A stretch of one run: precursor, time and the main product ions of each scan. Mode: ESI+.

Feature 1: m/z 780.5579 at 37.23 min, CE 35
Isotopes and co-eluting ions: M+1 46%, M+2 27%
large [over 33%]: 500.397, 502.479, 518.322, 597.312, 640.470, 717.528
medium [8 to 33%]: 396.286, 470.966, 516.280, 520.352, 552.216, 639.810, 674.014, 693.678, 697.655, 762.448
small [up to 8%]: 428.876

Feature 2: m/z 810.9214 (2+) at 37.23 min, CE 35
large [over 33%]: 679.810, 736.594
medium [8 to 33%]: 666.036, 680.456, 722.639, 788.118, 1065.470, 1164.523, 1165.562
small [up to 8%]: 727.663, 737.503, 793.400, 794.026, 994.457, 1066.562, 1221.536

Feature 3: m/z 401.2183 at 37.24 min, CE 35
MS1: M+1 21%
large [over 33%]: 127.092, 197.102, 299.154, 313.013, 383.110
medium [8 to 33%]: 145.189, 211.027, 228.220, 229.240, 266.893, 285.113, 322.142, 329.030, 343.888, 350.405, 371.074, 373.186, 385.840

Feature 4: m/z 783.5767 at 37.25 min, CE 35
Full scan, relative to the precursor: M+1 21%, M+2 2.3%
large [over 33%]: 502.276, 503.343, 520.288, 521.342
medium [8 to 33%]: 447.230, 555.250, 558.764, 714.563, 742.399, 752.069
small [up to 8%]: 471.308, 684.537

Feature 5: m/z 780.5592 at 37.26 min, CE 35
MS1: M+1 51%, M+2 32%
large [over 33%]: 500.531, 502.341, 696.917, 721.104, 760.141
medium [8 to 33%]: 396.345, 429.898, 443.109, 518.426, 520.349, 524.606, 573.304, 583.171, 608.003, 662.753, 698.559
small [up to 8%]: 613.665, 619.405

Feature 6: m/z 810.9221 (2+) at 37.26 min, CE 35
large [over 33%]: 679.774, 680.444, 736.287, 736.962
medium [8 to 33%]: 665.783, 666.502, 722.581, 727.683, 788.127, 793.127, 1065.482, 1164.548, 1165.554, 1221.445, 1222.555
small [up to 8%]: 794.083, 994.412, 1066.526

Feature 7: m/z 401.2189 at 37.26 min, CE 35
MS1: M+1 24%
large [over 33%]: 196.976, 201.045, 285.119, 299.116, 313.184
medium [8 to 33%]: 211.017, 280.807, 311.314, 317.333, 345.230, 350.243, 357.112, 386.141
small [up to 8%]: 237.257, 247.036, 266.924, 325.403, 360.227

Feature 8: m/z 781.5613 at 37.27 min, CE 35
large [over 33%]: 500.432, 501.338, 502.195, 503.262, 518.499, 520.328, 559.492, 656.211, 759.345
medium [8 to 33%]: 405.421, 598.308, 611.139, 619.488, 651.573, 653.361, 722.612, 749.103, 763.705

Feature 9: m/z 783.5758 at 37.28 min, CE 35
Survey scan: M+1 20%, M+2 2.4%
large [over 33%]: 502.409, 503.408, 520.257, 521.494, 610.098, 671.191
medium [8 to 33%]: 518.631, 603.396
small [up to 8%]: 500.014, 621.155

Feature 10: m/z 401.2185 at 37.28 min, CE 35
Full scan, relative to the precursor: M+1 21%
large [over 33%]: 196.987, 201.072, 285.296, 299.084, 313.170, 331.276, 345.276, 383.188, 386.205
medium [8 to 33%]: 151.077, 229.021, 280.898, 317.099, 343.314, 349.069, 350.049, 356.944, 363.200

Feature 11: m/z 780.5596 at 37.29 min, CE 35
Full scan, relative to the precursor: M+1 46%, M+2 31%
large [over 33%]: 502.443, 518.263, 520.619
medium [8 to 33%]: 443.368, 487.323, 597.081, 597.697, 617.411, 618.435, 680.619, 695.096, 697.567, 762.073
small [up to 8%]: 441.145, 501.460, 549.641

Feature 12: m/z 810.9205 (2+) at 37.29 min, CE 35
large [over 33%]: 680.043, 736.542
medium [8 to 33%]: 665.786, 666.588, 723.036, 737.411, 787.836, 788.530, 1164.490, 1165.620, 1221.539
small [up to 8%]: 680.931, 722.280, 727.704, 793.235, 994.347, 1065.421

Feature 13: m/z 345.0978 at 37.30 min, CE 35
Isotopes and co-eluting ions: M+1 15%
large [over 33%]: 330.090
medium [8 to 33%]: 331.111

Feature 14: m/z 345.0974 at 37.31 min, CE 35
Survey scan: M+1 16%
large [over 33%]: 330.126
medium [8 to 33%]: 331.109

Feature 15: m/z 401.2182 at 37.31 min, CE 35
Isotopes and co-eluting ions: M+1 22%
large [over 33%]: 127.034, 196.987, 285.112, 299.139, 313.165, 317.143, 331.214, 345.169, 350.200, 357.049, 357.903
medium [8 to 33%]: 201.170, 215.095, 342.986, 359.115, 371.020, 376.988, 385.911

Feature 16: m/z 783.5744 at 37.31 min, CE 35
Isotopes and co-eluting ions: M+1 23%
large [over 33%]: 502.398, 503.480, 521.534
medium [8 to 33%]: 389.275, 443.500, 483.054, 520.156, 539.676, 600.609
small [up to 8%]: 603.338, 623.170

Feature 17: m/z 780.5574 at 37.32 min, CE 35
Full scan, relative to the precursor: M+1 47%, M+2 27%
large [over 33%]: 500.393, 502.237, 518.307, 520.354, 618.283
medium [8 to 33%]: 312.684, 573.386, 596.645, 604.465, 608.911, 682.689, 697.408, 735.482, 762.683
small [up to 8%]: 517.609, 540.253, 688.661, 763.699

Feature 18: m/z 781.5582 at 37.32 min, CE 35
large [over 33%]: 466.101, 500.339, 501.478, 518.229, 519.150, 520.595, 521.212, 762.765, 763.609
medium [8 to 33%]: 404.287, 447.212, 455.254, 502.437, 568.273, 581.342, 619.216, 698.454, 722.504

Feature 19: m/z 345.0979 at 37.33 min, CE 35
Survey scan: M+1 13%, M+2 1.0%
large [over 33%]: 330.131
medium [8 to 33%]: 331.145

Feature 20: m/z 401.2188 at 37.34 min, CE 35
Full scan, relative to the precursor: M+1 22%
large [over 33%]: 127.070, 196.937, 285.226, 299.168, 313.046, 357.124
medium [8 to 33%]: 201.005, 211.144, 266.892, 281.084, 317.127, 324.309, 343.226, 345.274, 350.239, 358.028, 383.282
small [up to 8%]: 329.272

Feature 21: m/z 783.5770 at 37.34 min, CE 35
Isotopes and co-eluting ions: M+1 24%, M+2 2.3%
large [over 33%]: 502.440, 503.310, 521.565
medium [8 to 33%]: 301.245, 338.874, 519.910, 599.744, 699.156, 709.512
small [up to 8%]: 467.479, 470.019, 497.826, 575.385, 764.426, 765.465

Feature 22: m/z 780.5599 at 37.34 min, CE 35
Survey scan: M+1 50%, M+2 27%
large [over 33%]: 300.020, 340.159, 379.467, 500.409, 502.482, 518.362, 520.446, 555.070, 597.598, 619.549
medium [8 to 33%]: 540.271, 549.082, 556.062, 595.668, 617.509, 660.171, 716.505, 762.251

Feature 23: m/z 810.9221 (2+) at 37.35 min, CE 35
large [over 33%]: 680.050, 736.572
medium [8 to 33%]: 722.405, 737.407, 787.815, 788.529, 793.548, 1164.512, 1165.519
small [up to 8%]: 665.808, 666.597, 680.939, 723.088, 727.666, 1065.418, 1221.542, 1222.546

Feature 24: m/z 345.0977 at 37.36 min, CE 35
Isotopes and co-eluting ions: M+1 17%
large [over 33%]: 330.110
medium [8 to 33%]: 331.122

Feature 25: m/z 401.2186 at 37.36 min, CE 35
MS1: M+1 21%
large [over 33%]: 299.087, 313.184, 345.178, 350.332, 357.106, 386.010
medium [8 to 33%]: 127.112, 130.932, 196.852, 201.127, 285.068, 307.241, 326.383, 331.092, 357.963, 363.072, 377.261, 383.079

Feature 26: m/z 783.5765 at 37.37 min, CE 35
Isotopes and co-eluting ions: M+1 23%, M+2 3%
large [over 33%]: 502.271, 503.419, 520.495, 521.475
medium [8 to 33%]: 320.265, 365.152, 443.180, 575.568, 587.398, 600.563, 668.074, 709.279, 752.402, 765.283
small [up to 8%]: 394.462, 417.358, 522.349, 602.205

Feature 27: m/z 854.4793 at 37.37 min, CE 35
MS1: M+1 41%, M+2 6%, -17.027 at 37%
large [over 33%]: 336.692, 348.168, 445.235, 476.049, 548.258, 576.084, 650.128, 707.389, 723.941, 752.304, 759.138, 766.555, 774.230, 796.044, 813.447, 836.314, 845.248
medium [8 to 33%]: 691.987

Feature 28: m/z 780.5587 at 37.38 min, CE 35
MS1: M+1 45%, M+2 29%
large [over 33%]: 500.434, 502.324, 518.262, 520.397, 697.235
medium [8 to 33%]: 230.107, 396.424, 442.515, 527.341, 555.407, 567.175, 597.482, 607.529, 642.325, 648.527, 682.563, 735.810, 762.576

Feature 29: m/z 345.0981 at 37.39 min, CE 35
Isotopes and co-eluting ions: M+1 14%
large [over 33%]: 330.076
medium [8 to 33%]: 331.119

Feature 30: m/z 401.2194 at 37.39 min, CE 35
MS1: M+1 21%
large [over 33%]: 127.089, 197.028, 299.159, 313.107, 331.171, 343.171, 345.224, 350.388, 357.096, 357.844
medium [8 to 33%]: 271.182, 281.025, 285.180, 310.822, 370.258, 377.358, 382.979, 386.009

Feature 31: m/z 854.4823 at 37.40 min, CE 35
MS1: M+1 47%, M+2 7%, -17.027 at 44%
large [over 33%]: 485.557, 836.610
medium [8 to 33%]: 264.127, 282.015, 391.320, 576.477, 621.291, 636.395, 652.281, 674.323, 692.465, 707.435, 717.264, 748.677, 781.626, 795.393, 808.415, 821.867

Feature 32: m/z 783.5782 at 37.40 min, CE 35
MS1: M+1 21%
large [over 33%]: 502.382, 503.369, 520.398
medium [8 to 33%]: 497.502, 521.086, 521.691, 572.285, 579.409, 602.723, 679.177
small [up to 8%]: 271.015, 449.388, 600.469, 761.567

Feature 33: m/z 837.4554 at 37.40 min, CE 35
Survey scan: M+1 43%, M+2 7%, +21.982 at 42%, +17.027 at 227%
large [over 33%]: 627.854
medium [8 to 33%]: 450.349, 451.356, 475.125, 500.468, 502.317, 503.242, 504.299, 558.905, 583.951, 672.900, 717.966, 726.498, 740.361, 741.420, 765.005, 778.522, 819.709

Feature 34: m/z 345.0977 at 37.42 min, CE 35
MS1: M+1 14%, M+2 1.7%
large [over 33%]: 330.118
medium [8 to 33%]: 331.151

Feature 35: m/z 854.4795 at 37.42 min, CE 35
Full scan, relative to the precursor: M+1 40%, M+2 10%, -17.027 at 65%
large [over 33%]: 528.757, 692.593, 711.169, 773.362, 790.184, 818.324, 826.563, 836.127
medium [8 to 33%]: 255.057, 291.241, 489.688, 583.262, 684.349, 751.899, 753.225, 776.609, 810.463, 836.831

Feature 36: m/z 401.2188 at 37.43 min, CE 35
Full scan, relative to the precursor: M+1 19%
large [over 33%]: 325.402
medium [8 to 33%]: 299.085, 313.210, 345.149, 357.079
small [up to 8%]: 127.084, 196.980, 331.207, 350.159, 383.069

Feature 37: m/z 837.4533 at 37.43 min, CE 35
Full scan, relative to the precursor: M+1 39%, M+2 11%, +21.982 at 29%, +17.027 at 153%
large [over 33%]: 500.360, 502.324, 627.692, 796.383, 819.589
medium [8 to 33%]: 253.033, 473.245, 499.406, 518.492, 535.026, 561.247, 569.866, 585.112, 739.348, 755.258, 757.139, 783.001, 808.387

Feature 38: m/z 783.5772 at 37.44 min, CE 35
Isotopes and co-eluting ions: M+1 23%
large [over 33%]: 502.272, 503.173, 521.164
medium [8 to 33%]: 354.185, 365.236, 520.389, 573.023, 600.630, 603.652, 621.358, 651.514, 676.458, 681.594
small [up to 8%]: 301.375, 599.363

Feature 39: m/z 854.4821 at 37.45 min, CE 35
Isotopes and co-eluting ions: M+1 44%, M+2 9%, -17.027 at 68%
large [over 33%]: 299.991, 338.093, 648.423, 750.662, 795.154, 795.957, 835.733
medium [8 to 33%]: 264.272, 513.311, 538.351, 575.552, 576.564, 692.413, 707.035, 715.813, 756.339, 773.105, 800.121

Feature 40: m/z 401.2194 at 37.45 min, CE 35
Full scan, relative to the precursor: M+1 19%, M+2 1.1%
large [over 33%]: 299.216, 313.196, 325.339, 357.330
medium [8 to 33%]: 127.116, 197.127, 331.088, 350.142, 386.130
small [up to 8%]: 210.959, 285.122, 317.099, 326.859, 343.308, 345.202, 358.251, 383.278

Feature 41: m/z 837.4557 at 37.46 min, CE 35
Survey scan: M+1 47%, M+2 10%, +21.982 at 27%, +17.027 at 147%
large [over 33%]: 502.471, 626.619, 627.755
medium [8 to 33%]: 385.040, 459.110, 473.047, 481.432, 500.333, 529.373, 561.152, 583.331, 650.755, 669.109, 697.281, 754.409, 780.554, 782.304, 788.933

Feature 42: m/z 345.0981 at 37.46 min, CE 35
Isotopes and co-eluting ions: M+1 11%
large [over 33%]: 330.118
medium [8 to 33%]: 331.217

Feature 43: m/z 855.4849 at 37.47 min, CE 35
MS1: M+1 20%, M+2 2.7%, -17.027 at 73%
large [over 33%]: 409.298, 414.411, 475.959, 577.043, 591.061, 631.426, 646.572, 693.698, 715.928, 727.115, 732.339, 739.559, 809.544, 824.979, 837.310
medium [8 to 33%]: 767.624, 796.453, 823.287

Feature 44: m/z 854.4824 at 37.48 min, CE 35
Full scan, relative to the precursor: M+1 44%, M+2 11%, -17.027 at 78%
large [over 33%]: 385.327, 567.393, 644.410, 646.108, 653.160, 692.295, 766.544, 811.066, 818.629, 836.123
medium [8 to 33%]: 291.098, 317.174, 348.258, 501.079, 576.142, 648.367, 791.360, 831.934

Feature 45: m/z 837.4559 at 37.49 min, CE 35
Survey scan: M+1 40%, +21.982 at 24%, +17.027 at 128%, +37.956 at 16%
large [over 33%]: 500.296, 502.340, 575.669, 627.300, 628.004, 706.723, 754.947, 789.151
medium [8 to 33%]: 335.306, 583.367, 605.092, 650.905, 699.127, 753.147, 782.403, 795.377, 796.874, 819.283

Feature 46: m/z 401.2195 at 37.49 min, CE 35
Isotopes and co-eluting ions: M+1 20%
large [over 33%]: 325.396
medium [8 to 33%]: 127.075, 299.120, 313.143, 326.406, 331.154, 345.126, 350.123, 357.147
small [up to 8%]: 228.886, 317.025, 341.406, 358.736

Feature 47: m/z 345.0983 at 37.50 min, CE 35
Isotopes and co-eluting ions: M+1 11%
large [over 33%]: 330.074
medium [8 to 33%]: 331.124

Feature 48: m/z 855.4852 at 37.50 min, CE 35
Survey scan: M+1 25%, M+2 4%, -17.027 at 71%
large [over 33%]: 481.280, 532.255, 674.286, 693.611, 717.201, 725.275, 782.848, 811.239, 816.193, 838.390
medium [8 to 33%]: 349.842, 455.399, 469.458, 595.424, 650.211, 681.585, 734.565, 767.293

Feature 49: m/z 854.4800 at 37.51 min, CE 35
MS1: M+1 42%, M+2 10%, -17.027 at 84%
large [over 33%]: 279.315, 335.056, 396.414, 464.104, 476.038, 512.427, 594.490, 692.413, 693.353, 766.498, 773.300, 779.983, 809.559, 815.162, 834.132
medium [8 to 33%]: 334.399, 673.986, 695.062

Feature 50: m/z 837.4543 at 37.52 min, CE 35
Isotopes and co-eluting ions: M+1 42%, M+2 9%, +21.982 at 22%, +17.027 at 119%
large [over 33%]: 335.194, 473.006, 502.426, 627.679, 782.427, 790.775, 795.615, 819.518
medium [8 to 33%]: 317.193, 431.212, 500.492, 626.226, 638.112, 676.135, 755.845, 788.928, 793.568, 805.738

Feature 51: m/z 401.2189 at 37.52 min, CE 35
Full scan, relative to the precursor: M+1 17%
large [over 33%]: 299.195, 325.366
medium [8 to 33%]: 127.045, 197.046, 211.042, 285.104, 313.183, 324.398, 326.405, 331.209, 345.211, 349.892, 357.286, 386.145
small [up to 8%]: 257.269, 368.061, 370.302, 392.767

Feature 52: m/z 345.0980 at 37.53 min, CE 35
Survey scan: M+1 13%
large [over 33%]: 330.114
medium [8 to 33%]: 331.117

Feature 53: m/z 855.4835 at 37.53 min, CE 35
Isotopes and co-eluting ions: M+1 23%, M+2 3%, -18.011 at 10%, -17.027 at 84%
large [over 33%]: 631.508, 685.261, 749.542, 781.434, 814.950
medium [8 to 33%]: 265.210, 401.401, 543.299, 576.519, 672.573, 711.428, 717.005, 724.008, 784.621, 809.391, 837.516
small [up to 8%]: 349.362

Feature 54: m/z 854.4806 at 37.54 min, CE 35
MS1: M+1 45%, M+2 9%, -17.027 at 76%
large [over 33%]: 263.951, 682.430, 836.572
medium [8 to 33%]: 365.035, 544.326, 560.606, 642.389, 645.191, 660.544, 667.243, 669.158, 675.582, 710.505, 723.723, 766.473, 776.345, 791.735, 822.770

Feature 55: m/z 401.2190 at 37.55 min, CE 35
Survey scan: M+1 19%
large [over 33%]: 299.082, 313.070, 357.196
medium [8 to 33%]: 196.931, 229.276, 317.205, 331.278, 345.183, 383.333, 386.060
small [up to 8%]: 211.057, 256.909, 271.092, 280.945, 285.185, 327.169, 350.189, 360.826

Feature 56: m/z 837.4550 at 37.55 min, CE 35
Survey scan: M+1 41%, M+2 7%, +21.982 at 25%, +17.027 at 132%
large [over 33%]: 502.400, 627.821
medium [8 to 33%]: 281.194, 489.184, 717.476, 755.106, 780.441, 782.273, 788.730, 796.391, 819.687
small [up to 8%]: 500.417, 526.734, 575.101, 626.782, 753.119, 762.273, 805.046

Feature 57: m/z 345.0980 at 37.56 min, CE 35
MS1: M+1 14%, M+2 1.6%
large [over 33%]: 330.149
medium [8 to 33%]: 331.139

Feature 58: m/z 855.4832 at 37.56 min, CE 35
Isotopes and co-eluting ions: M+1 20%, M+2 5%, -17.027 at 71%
large [over 33%]: 477.781, 575.809, 595.483, 696.713, 717.477, 779.265, 782.012, 810.783, 837.384
medium [8 to 33%]: 356.991, 519.458, 590.031, 676.575, 719.377, 792.122, 812.185

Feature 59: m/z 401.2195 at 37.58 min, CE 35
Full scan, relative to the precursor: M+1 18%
large [over 33%]: 299.184, 313.034, 325.374
medium [8 to 33%]: 127.078, 197.033, 210.988, 229.164, 317.149, 331.064, 345.219, 350.104, 357.125, 386.083
small [up to 8%]: 243.062, 280.744, 285.140, 357.772, 393.390

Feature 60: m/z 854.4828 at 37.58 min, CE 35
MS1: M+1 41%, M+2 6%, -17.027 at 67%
large [over 33%]: 264.072, 390.348, 477.978, 534.189, 692.590, 735.314, 766.554, 791.560, 822.896, 832.068, 836.567, 837.620
medium [8 to 33%]: 313.286, 482.564, 581.350, 599.408, 693.196, 780.575

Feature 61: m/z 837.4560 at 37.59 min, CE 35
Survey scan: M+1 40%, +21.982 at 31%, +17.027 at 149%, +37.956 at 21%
large [over 33%]: 627.835, 805.239
medium [8 to 33%]: 337.115, 342.281, 384.279, 500.254, 502.317, 515.006, 698.372, 702.739, 782.405, 788.994, 819.523
small [up to 8%]: 418.902, 618.409, 626.929, 699.776, 707.494

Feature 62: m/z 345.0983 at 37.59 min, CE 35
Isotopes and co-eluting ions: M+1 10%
large [over 33%]: 330.126
medium [8 to 33%]: 331.197

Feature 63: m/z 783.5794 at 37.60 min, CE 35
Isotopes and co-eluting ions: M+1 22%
large [over 33%]: 502.102, 520.371, 521.291
medium [8 to 33%]: 500.441, 503.396, 600.382, 724.144
small [up to 8%]: 355.248, 464.259, 569.482, 667.446

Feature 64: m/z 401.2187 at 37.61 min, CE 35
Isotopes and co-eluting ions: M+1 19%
large [over 33%]: 299.143, 313.148, 325.251, 350.147
medium [8 to 33%]: 127.088, 210.969, 229.148, 240.223, 285.258, 289.305, 317.290, 345.154, 357.256, 359.398, 383.266, 386.191
small [up to 8%]: 374.126, 384.023

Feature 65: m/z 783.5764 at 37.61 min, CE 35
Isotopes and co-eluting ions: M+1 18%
large [over 33%]: 502.351, 520.339
medium [8 to 33%]: 503.176, 521.398, 613.538, 677.502
small [up to 8%]: 337.244

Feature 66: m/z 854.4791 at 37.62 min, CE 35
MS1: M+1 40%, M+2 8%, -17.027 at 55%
large [over 33%]: 548.272, 584.560, 766.362, 791.405, 818.553, 836.279, 837.051
medium [8 to 33%]: 380.436, 549.681, 556.047, 583.159, 655.865, 663.995, 674.546, 725.481, 753.981, 782.428, 825.983

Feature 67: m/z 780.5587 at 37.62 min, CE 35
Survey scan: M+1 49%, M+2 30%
large [over 33%]: 502.524, 520.317, 697.282
medium [8 to 33%]: 393.478, 500.470, 518.425, 568.390, 597.452, 634.304, 762.428, 763.490
small [up to 8%]: 595.873

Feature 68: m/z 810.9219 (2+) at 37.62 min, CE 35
large [over 33%]: 679.773, 680.464, 736.273, 736.969, 1164.506
medium [8 to 33%]: 666.010, 722.420, 723.031, 728.053, 787.853, 788.491, 793.184, 1065.507, 1165.514, 1221.480, 1222.456
small [up to 8%]: 994.281, 1066.483

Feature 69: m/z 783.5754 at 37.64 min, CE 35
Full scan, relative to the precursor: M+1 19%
large [over 33%]: 502.416, 503.334, 520.315, 521.414, 751.624
medium [8 to 33%]: 323.062, 363.008, 553.544, 575.148, 686.435, 687.346, 695.432, 737.009
small [up to 8%]: 599.670

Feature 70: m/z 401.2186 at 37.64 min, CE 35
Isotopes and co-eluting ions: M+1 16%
large [over 33%]: 192.133, 197.220, 211.122, 240.169, 299.127, 333.952, 350.076, 357.061, 386.035
medium [8 to 33%]: 123.022, 133.155, 246.178, 246.911, 285.043, 303.197, 309.144, 313.133, 374.265

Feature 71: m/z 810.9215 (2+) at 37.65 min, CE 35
large [over 33%]: 736.535
medium [8 to 33%]: 666.074, 679.785, 680.543, 722.581, 737.426, 787.886, 788.643, 1164.540, 1165.546
small [up to 8%]: 727.771, 793.170, 1065.428, 1221.434, 1222.521

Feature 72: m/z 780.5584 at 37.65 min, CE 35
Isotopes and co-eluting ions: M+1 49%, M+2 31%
large [over 33%]: 500.285, 502.486, 520.344, 697.539
medium [8 to 33%]: 222.095, 319.309, 441.172, 464.232, 472.161, 501.526, 518.193, 529.930, 539.461, 570.369, 579.980, 618.584, 728.742, 762.859

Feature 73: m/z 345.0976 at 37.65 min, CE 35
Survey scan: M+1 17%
large [over 33%]: 330.122
medium [8 to 33%]: 331.207

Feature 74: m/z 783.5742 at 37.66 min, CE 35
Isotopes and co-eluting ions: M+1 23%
large [over 33%]: 502.282, 503.375, 521.495
medium [8 to 33%]: 289.059, 494.305, 520.740, 574.514, 599.626, 613.296, 624.797, 642.562, 686.821, 732.959, 765.250
small [up to 8%]: 443.524

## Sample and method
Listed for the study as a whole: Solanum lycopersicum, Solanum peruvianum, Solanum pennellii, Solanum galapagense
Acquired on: LTQ-FT (Thermo Fisher Scientific)
Sample: tissue: fruit; organism: Solanum pennellii; cultivar: LA0716
Project: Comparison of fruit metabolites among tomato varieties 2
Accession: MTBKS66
